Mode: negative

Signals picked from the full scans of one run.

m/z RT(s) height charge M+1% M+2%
100.933 544 2.7e1 - - -
486.096 545 6.1e0 - - -
118.015 545 4.1e0 - - -
145.930 545 1.8e1 - - -
160.842 545 1.1e1 - - -
134.982 545 6.1e0 - - -
528.097 546 1.4e1 - - -
221.161 546 2.8e1 - - -
647.020 546 2.4e1 - - -
511.107 547 1.6e1 - - -
532.097 547 1.5e1 - - -
127.873 547 1.5e1 - - -
112.986 547 9.1e0 - - -
101.932 547 8.1e0 - - -
125.874 547 2.5e1 - - -
118.932 547 1.6e1 - - -
502.093 547 8.3e0 - - -
236.108 548 4.2e1 - - -
174.873 548 1.4e1 - - -
134.893 548 1.9e1 - - -
293.174 549 2.0e1 - - -
162.983 549 1.4e1 - - -
262.857 549 1.3e1 - - -
180.855 549 5.1e0 - - -
145.932 549 2.0e1 - - -
136.893 549 1.2e1 - - -
532.082 551 1.2e1 - - -
217.862 551 8.1e0 - - -
647.016 551 2.3e1 - - -
510.037 551 1.8e1 - - -
144.923 552 2.4e1 - - -
520.058 552 1.4e1 - - -
554.013 552 3.0e0 - - -
117.930 552 2.7e1 - - -
146.939 552 1.7e1 - - -
221.153 552 1.6e1 - - -
195.814 552 7.3e0 - - -
197.813 552 6.1e0 - - -
127.875 553 1.4e1 - - -
585.031 553 1.4e1 - - -
